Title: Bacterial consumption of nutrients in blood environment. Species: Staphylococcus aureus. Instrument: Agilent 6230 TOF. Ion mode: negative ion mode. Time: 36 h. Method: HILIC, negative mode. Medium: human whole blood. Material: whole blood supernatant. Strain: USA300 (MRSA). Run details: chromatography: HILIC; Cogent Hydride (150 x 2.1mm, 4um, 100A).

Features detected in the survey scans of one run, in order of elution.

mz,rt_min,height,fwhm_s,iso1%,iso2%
721.096,3.05,2.1e4,16,-,-
256.917,3.05,1.8e4,72,-,-
939.031,3.05,1.6e4,15,-,-
217.044,3.05,1.5e4,11,-,-
493.240,3.05,1.1e4,13,-,-
219.052,3.05,9.5e3,60,-,-
455.121,3.05,6.9e3,55,-,-
125.928,3.05,6.5e3,94,-,-
263.026,3.05,6.3e3,7,-,-
559.194,3.05,6.3e3,20,-,-
819.073,3.06,2.6e4,16,31,-
984.994,3.06,1.6e4,112,-,-
179.052,3.06,9.3e3,17,-,-
252.021,3.06,8.7e3,21,-,-
187.004,3.06,7.6e3,8,-,-
779.053,3.06,6.4e3,14,-,-
549.167,3.08,2.7e4,17,26,-
961.012,3.08,8.4e3,15,-,-
139.011,3.08,8.3e3,25,-,-
251.066,3.08,6.5e3,12,-,-
272.917,3.10,1.9e4,36,-,-
105.959,3.10,1.5e4,157,-,-
841.055,3.10,1.4e4,16,-,-
659.096,3.10,1.0e4,17,-,-
177.038,3.10,9.0e3,60,-,-
236.921,3.10,7.4e3,23,-,-
327.033,3.10,6.4e3,17,-,-
491.235,3.10,6.4e3,9,-,-
529.109,3.10,6.2e3,42,-,-
317.029,3.11,1.5e4,12,-,-
110.978,3.11,9.8e3,10,-,-
235.984,3.11,9.3e3,5,-,-
418.081,3.11,9.1e3,9,-,-
328.185,3.11,6.8e3,68,-,-
823.553,3.13,6.6e3,13,77,-
157.862,3.13,6.5e3,82,-,-
617.154,3.13,6.4e3,13,-,-
223.035,3.13,6.3e3,8,-,-
197.937,3.13,6.2e3,9,-,-
160.971,3.15,1.9e4,26,-,-
576.804,3.15,1.3e4,63,-,-
243.027,3.15,1.0e4,10,-,-
997.640,3.15,8.1e3,40,76,-
696.763,3.15,7.9e3,57,-,-
180.838,3.15,7.4e3,124,-,-
566.157,3.15,6.6e3,14,-,-
174.947,3.16,1.2e4,10,-,-
204.983,3.16,1.1e4,13,-,-
1037.997,3.16,9.8e3,16,-,-
220.956,3.16,9.5e3,7,-,-
183.022,3.16,7.7e3,15,-,-
174.001,3.16,7.5e3,13,-,-
154.868,3.16,7.4e3,52,-,-
283.963,3.16,7.1e3,18,-,-
236.923,3.16,6.3e3,17,-,-
469.141,3.18,1.4e4,41,41,-
174.952,3.18,1.3e4,32,-,-
116.955,3.18,1.1e4,99,-,-
248.033,3.18,9.9e3,9,-,-
70.946,3.18,7.9e3,68,-,-
445.131,3.18,6.4e3,27,-,-
208.944,3.20,1.4e4,10,-,-
213.924,3.20,1.1e4,16,-,-
213.955,3.20,9.0e3,16,-,-
112.037,3.20,7.9e3,25,-,-
559.877,3.23,9.5e3,14,-,-
318.081,3.23,8.2e3,5,-,-
628.175,3.23,6.7e3,11,-,-
657.857,3.25,8.6e3,14,-,-
250.058,3.25,7.9e3,10,-,-
163.002,3.25,6.8e3,6,-,-
149.012,3.26,1.2e4,28,-,-
417.938,3.26,1.0e4,15,-,-
537.895,3.26,9.4e3,13,-,-
202.092,3.26,7.8e3,45,-,-
436.181,3.26,7.6e3,12,-,-
266.986,3.26,7.3e3,5,-,-
268.982,3.26,7.1e3,11,-,-
175.041,3.26,6.5e3,10,-,-
155.864,3.28,3.3e4,66,-,-
341.942,3.28,1.4e4,14,-,-
445.069,3.28,1.0e4,60,-,-
248.038,3.28,9.7e3,52,-,-
418.077,3.28,9.1e3,47,-,-
679.836,3.28,7.6e3,15,-,-
223.034,3.28,7.5e3,5,-,-
63.992,3.30,2.5e4,122,-,-
62.987,3.30,1.9e4,114,-,-
243.967,3.30,1.5e4,16,-,-
173.044,3.30,1.2e4,15,-,-
439.919,3.30,1.1e4,16,-,-
141.923,3.30,1.0e4,182,-,-
461.901,3.30,1.0e4,14,-,-
581.859,3.30,8.1e3,15,-,-
603.841,3.30,6.6e3,16,-,-
126.002,3.30,6.3e3,13,-,-
208.938,3.31,1.8e4,4,-,-
201.040,3.31,1.0e4,17,-,-
190.026,3.31,9.8e3,21,-,-
161.040,3.31,8.1e3,76,-,-
